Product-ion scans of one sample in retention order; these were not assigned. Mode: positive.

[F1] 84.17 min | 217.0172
110.997[12]
127.044[21]
129.154[21]
131.004[5]
155.137[44]
157.078[100]
158.108[6]
173.143[88]
189.225[66]
193.966[7]
199.079[90]

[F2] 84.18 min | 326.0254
223.977[4]
224.978[33]
266.005[43]
266.989[100]

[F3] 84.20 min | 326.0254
153.190[3]
238.248[4]
241.089[5]
243.941[3]
255.034[3]
265.903[100]
267.016[47]
290.234[4]
298.273[6]
307.283[15]
308.280[20]
309.117[8]

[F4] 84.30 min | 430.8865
208.873[11]
210.949[4]
311.329[4]
318.911[50]
320.892[100]

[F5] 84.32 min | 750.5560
361.283[19]
364.301[66]
365.270[21]
366.230[19]
385.313[8]
386.358[19]
387.414[29]
390.291[99]
493.383[9]
500.376[8]
585.698[11]
603.787[8]
609.637[100]
651.561[11]
652.513[28]
661.830[12]
663.627[9]
664.686[8]
665.397[15]
668.310[13]
670.547[12]
687.660[15]
689.575[24]
690.473[26]
691.965[20]
692.874[8]
705.609[10]
706.757[16]
707.646[40]
708.551[8]
714.498[9]
715.526[25]
731.867[18]
732.641[51]
733.582[9]
740.900[8]

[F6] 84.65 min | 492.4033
270.330[12]
404.084[5]
407.225[6]
411.048[4]
432.321[12]
434.091[7]
447.348[100]
448.311[5]
474.486[23]
475.384[18]

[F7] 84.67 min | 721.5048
184.118[41]
355.145[14]
368.176[14]
399.173[15]
404.312[13]
437.302[30]
468.304[12]
479.158[15]
507.182[12]
531.466[12]
533.448[20]
551.378[14]
554.989[12]
561.582[19]
575.412[14]
580.709[83]
595.291[23]
606.671[31]
608.287[14]
611.615[12]
615.118[19]
617.126[18]
623.759[83]
636.311[32]
639.259[20]
647.451[23]
649.403[16]
661.330[100]
663.377[16]
679.551[23]
684.948[22]
689.499[28]
702.596[35]
703.651[98]
704.692[57]
706.100[13]

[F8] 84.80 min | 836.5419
184.045[6]
398.292[4]
487.451[7]
508.372[4]
509.379[4]
552.331[24]
627.629[3]
651.591[100]
694.044[4]
738.721[6]
749.517[15]
751.726[8]
754.823[6]
755.973[3]
762.747[5]
775.893[7]
776.520[6]
777.681[18]
778.876[4]
793.711[8]
814.622[5]
816.021[5]
817.812[4]
818.806[7]

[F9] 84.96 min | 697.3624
305.360[7]
311.296[15]
323.344[21]
339.994[9]
401.272[6]
441.507[3]
573.580[6]
577.627[18]
599.544[100]
600.436[4]
612.378[4]
635.307[3]
637.618[5]
638.802[4]
641.541[3]
661.629[4]
678.641[10]
679.543[14]
680.464[22]

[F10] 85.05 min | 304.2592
83.032[3]
104.079[6]
106.979[7]
136.070[3]
137.162[10]
147.109[4]
155.139[8]
155.975[2]
161.147[9]
166.046[2]
176.120[2]
185.167[10]
191.059[2]
192.184[4]
193.055[21]
206.194[16]
216.050[5]
216.909[9]
219.062[21]
228.276[5]
230.051[2]
244.136[12]
246.254[9]
248.127[3]
259.144[14]
261.933[4]
262.862[2]
267.207[4]
268.162[5]
269.200[18]
276.727[4]
286.219[53]
287.091[68]
302.079[21]
304.258[100]

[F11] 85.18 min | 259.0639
108.072[14]
121.131[27]
125.099[14]
129.033[11]
142.181[6]
157.039[33]
161.081[22]
163.992[8]
169.121[17]
173.096[9]
173.978[18]
183.124[11]
185.140[27]
193.163[9]
199.121[26]
203.198[29]
207.220[11]
212.046[8]
213.221[97]
215.186[17]
216.137[11]
217.177[81]
222.181[21]
223.008[30]
230.216[67]
240.175[16]
241.153[100]
242.111[37]

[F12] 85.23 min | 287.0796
104.940[7]
154.891[3]
177.008[100]
191.173[5]
205.066[3]
224.971[4]
227.010[7]
231.117[3]
241.211[13]
259.255[5]
269.178[23]
270.004[3]

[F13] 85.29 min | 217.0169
85.077[5]
89.028[11]
115.112[7]
125.020[11]
129.092[10]
138.942[4]
141.034[5]
144.981[19]
149.017[5]
155.093[78]
155.899[6]
157.143[100]
159.019[5]
161.109[9]
171.962[8]
173.094[49]
174.106[8]
175.093[17]
182.122[15]
187.976[6]
198.139[13]
199.100[91]

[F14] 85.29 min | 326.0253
223.977[5]
224.978[32]
266.005[41]
266.989[100]

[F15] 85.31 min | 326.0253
163.083[4]
210.937[4]
233.157[4]
237.159[7]
238.160[5]
241.046[4]
244.035[7]
262.093[3]
263.167[6]
265.994[100]
266.974[37]
268.117[7]
290.281[8]
307.193[12]
308.219[38]
309.258[21]
317.187[8]

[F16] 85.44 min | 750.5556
361.287[31]
364.283[39]
365.348[44]
366.387[24]
367.406[9]
385.227[7]
386.271[14]
387.279[22]
390.335[100]
451.193[6]
466.153[8]
498.084[8]
502.583[6]
504.330[7]
546.381[8]
609.511[88]
627.513[10]
630.657[13]
651.585[18]
652.627[53]
663.638[11]
665.354[32]
668.835[10]
676.448[13]
689.629[37]
690.743[10]
692.202[11]
705.451[7]
706.544[9]
707.489[69]
711.586[7]
716.034[9]
731.749[24]
732.545[47]
733.706[10]
741.351[21]

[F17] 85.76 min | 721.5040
184.049[39]
267.246[11]
381.237[16]
437.287[23]
456.189[10]
465.455[17]
493.383[12]
517.025[16]
533.420[10]
535.632[12]
575.389[12]
580.574[23]
589.322[17]
594.557[19]
601.505[12]
605.374[12]
621.083[11]
623.646[52]
633.410[25]
636.282[47]
639.578[20]
645.625[11]
647.266[25]
660.722[16]
661.561[84]
662.957[12]
663.572[25]
665.250[13]
667.865[13]
676.908[12]
677.607[12]
685.673[27]
689.909[11]
702.667[29]
703.505[100]
704.587[12]

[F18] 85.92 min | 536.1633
149.044[54]
167.055[12]
221.084[14]
223.063[9]
239.094[6]
281.050[79]
299.061[100]
326.962[4]
341.015[8]
344.975[13]
359.027[18]
415.035[61]
417.857[6]
476.868[10]
503.106[7]

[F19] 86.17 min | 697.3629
311.278[16]
323.337[25]
339.920[8]
573.551[4]
577.504[12]
599.510[100]
609.417[4]
611.977[7]
637.402[12]
653.272[4]
678.673[5]
679.634[15]
680.423[18]

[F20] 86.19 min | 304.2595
132.921[34]
136.003[4]
150.001[8]
150.998[35]
164.001[5]
180.112[8]
191.929[6]
198.179[5]
203.159[16]
205.102[7]
208.182[4]
211.927[13]
216.898[22]
219.082[31]
220.215[7]
226.957[7]
244.093[16]
245.183[13]
246.061[26]
247.119[26]
251.043[17]
260.186[20]
261.079[16]
262.204[71]
269.292[15]
272.322[40]
276.118[19]
277.231[6]
287.178[100]
301.937[14]

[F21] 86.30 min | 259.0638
121.098[5]
137.116[7]
142.996[3]
149.126[6]
156.992[35]
159.191[9]
161.211[6]
163.066[8]
169.082[7]
173.194[4]
174.151[17]
175.183[13]
177.004[20]
181.103[14]
185.197[11]
211.098[9]
213.131[56]
214.188[14]
215.175[16]
216.100[7]
217.043[13]
223.267[3]
227.143[13]
229.222[7]
231.227[6]
240.193[11]
241.173[100]
242.238[16]

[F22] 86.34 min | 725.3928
237.086[3]
339.913[6]
351.406[21]
364.224[8]
365.226[5]
605.660[9]
619.325[3]
626.954[10]
627.569[100]
640.162[4]
664.796[4]
665.540[6]
681.610[11]
682.668[5]
689.569[4]
706.878[8]
707.612[8]
708.471[11]

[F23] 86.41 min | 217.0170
72.092[10]
100.997[5]
128.844[3]
135.090[13]
137.027[3]
155.065[48]
157.090[89]
173.075[57]
174.115[4]
175.126[5]
175.883[7]
187.979[4]
199.024[100]
200.039[5]

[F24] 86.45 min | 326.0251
152.007[3]
166.166[3]
178.121[4]
193.171[4]
238.213[10]
241.144[4]
251.056[4]
263.276[3]
265.949[100]
267.058[38]
268.252[4]
279.828[4]
282.177[4]
283.956[5]
289.246[4]
290.297[4]
291.266[4]
298.076[4]
307.139[8]
308.258[31]
309.210[15]

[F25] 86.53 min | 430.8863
208.886[12]
210.868[4]
311.339[4]
318.923[50]
320.896[100]

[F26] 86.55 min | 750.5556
184.088[9]
361.363[24]
364.315[66]
365.336[39]
366.370[21]
367.232[9]
384.466[9]
385.340[7]
386.363[12]
387.409[15]
390.233[79]
391.364[8]
483.387[7]
556.565[7]
607.622[12]
609.665[100]
613.584[6]
635.634[6]
642.837[8]
651.701[9]
652.643[38]
665.404[20]
668.324[11]
676.568[9]
690.047[13]
690.691[31]
691.936[16]
703.417[11]
705.625[15]
707.540[30]
714.569[7]
720.632[10]
731.797[20]
732.590[70]
733.447[20]
734.636[7]

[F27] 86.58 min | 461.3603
85.116[7]
99.106[19]
137.099[10]
141.075[35]
149.002[11]
155.130[9]
209.112[8]
239.071[14]
255.043[8]
269.188[8]
271.175[9]
275.218[9]
289.061[38]
291.151[6]
297.178[10]
303.198[34]
307.120[16]
313.233[11]
321.226[17]
329.306[17]
347.194[7]
373.311[11]
377.251[11]
387.156[12]
399.407[9]
400.432[10]
401.177[41]
402.276[14]
403.126[12]
405.280[21]
419.200[9]
425.052[8]
427.137[7]
429.271[10]
443.278[100]
444.223[26]

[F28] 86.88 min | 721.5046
184.136[13]
417.323[8]
437.202[14]
453.356[13]
461.338[9]
493.136[19]
496.497[9]
505.769[7]
521.504[7]
533.311[9]
559.539[8]
575.793[8]
578.617[7]
580.592[11]
586.587[7]
588.570[19]
591.397[7]
595.528[19]
602.435[7]
605.248[11]
614.915[12]
623.642[41]
636.281[11]
639.603[11]
645.559[14]
658.201[12]
659.450[8]
661.156[74]
662.795[15]
663.527[30]
665.485[8]
668.074[8]
685.384[7]
703.432[100]
704.586[49]
712.791[9]

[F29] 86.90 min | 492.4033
270.255[8]
432.377[14]
433.413[3]
434.401[5]
447.314[100]
474.328[26]
475.364[8]

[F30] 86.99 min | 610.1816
149.044[18]
221.084[30]
239.094[15]
281.050[13]
283.263[14]
285.009[30]
299.061[20]
355.069[100]
400.984[10]
415.035[8]
418.995[7]

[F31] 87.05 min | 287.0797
105.024[6]
139.074[3]
155.034[6]
177.024[100]
189.055[4]
215.214[3]
227.118[7]
241.148[10]
243.186[5]
259.097[6]
269.158[19]
270.178[9]

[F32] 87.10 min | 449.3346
97.089[5]
109.132[4]
122.970[5]
141.133[12]
142.067[16]
155.043[7]
164.817[4]
179.101[5]
223.114[5]
233.114[5]
285.025[8]
289.014[9]
290.216[43]
291.167[19]
293.133[7]
299.123[4]
308.334[13]
309.247[10]
335.297[8]
361.300[6]
365.109[10]
367.179[13]
371.095[12]
373.147[5]
377.403[7]
386.236[9]
387.241[5]
389.014[41]
389.790[6]
390.868[16]
404.439[4]
407.264[5]
413.390[16]
421.453[4]
431.296[100]
432.313[19]

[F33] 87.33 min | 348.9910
123.131[9]
150.090[6]
168.190[5]
171.103[4]
177.070[5]
183.054[4]
205.170[6]
209.193[6]
218.192[4]
242.998[5]
245.176[13]
251.041[4]
260.292[7]
261.314[11]
263.194[8]
267.012[43]
271.270[4]
272.069[6]
273.174[11]
277.158[7]
287.125[5]
289.126[14]
290.216[8]
291.145[23]
292.782[12]
303.221[6]
304.280[4]
305.055[13]
306.361[13]
307.954[4]
313.362[3]
322.230[3]
331.272[100]
332.200[7]
340.333[15]
341.414[15]

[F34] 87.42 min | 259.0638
87.012[4]
91.054[5]
140.124[7]
157.028[22]
158.919[14]
161.088[4]
163.110[5]
175.124[11]
177.176[26]
181.022[13]
185.125[13]
191.016[5]
197.074[12]
198.050[17]
199.104[22]
201.188[17]
202.125[8]
203.151[4]
213.162[100]
213.978[4]
215.052[23]
217.090[22]
218.014[11]
227.140[3]
240.135[17]
241.207[73]
242.179[26]

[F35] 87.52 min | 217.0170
100.975[4]
115.145[18]
133.152[9]
135.062[13]
143.172[17]
145.086[8]
155.127[38]
157.203[100]
158.121[20]
159.197[7]
160.060[4]
173.071[43]
175.095[18]
181.106[21]
181.903[4]
191.070[4]
199.236[93]

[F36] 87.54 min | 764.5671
184.045[4]
579.544[4]
623.561[100]
704.600[3]
746.488[4]
747.496[7]

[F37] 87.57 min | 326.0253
153.069[5]
222.993[3]
223.977[9]
224.978[79]
233.036[7]
251.046[4]
266.005[38]
266.989[100]

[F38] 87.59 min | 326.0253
183.072[3]
190.065[3]
214.093[5]
236.133[3]
239.235[6]
252.053[4]
263.302[4]
265.901[100]
266.953[63]
268.059[12]
269.289[3]
272.269[5]
289.349[7]
290.265[4]
291.174[4]
307.263[22]
308.232[32]
309.188[12]

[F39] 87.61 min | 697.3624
311.332[15]
312.299[4]
323.347[14]
527.242[3]
577.627[18]
593.239[3]
598.617[3]
599.529[100]
615.441[4]
637.563[4]
639.134[5]
678.920[14]
680.126[25]
688.242[3]

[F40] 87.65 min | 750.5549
197.115[7]
207.040[8]
273.175[7]
300.748[6]
361.321[14]
364.185[43]
365.308[32]
385.267[11]
386.446[37]
387.441[11]
390.342[95]
491.339[8]
510.506[9]
511.578[6]
542.401[7]
544.117[8]
560.222[13]
577.384[7]
606.575[9]
609.599[100]
630.845[9]
651.637[11]
652.643[35]
665.161[36]
665.836[8]
666.956[8]
690.104[34]
691.120[20]
692.142[20]
704.775[10]
705.760[20]
707.526[61]
714.528[10]
731.937[44]
732.541[72]
733.542[22]

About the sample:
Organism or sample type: Mus musculus
Mass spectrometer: LTQ Orbitrap Velos
Time: 2 days
Strain: C57BL/6J
Extract: MPLEx chloroform/methanol, lipid phase
Material: brain cortex
Treatment: West Nile virus E218A mutant
Method: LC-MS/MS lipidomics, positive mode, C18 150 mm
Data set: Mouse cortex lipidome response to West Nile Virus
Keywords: omics, lipidomics, WNV
MassIVE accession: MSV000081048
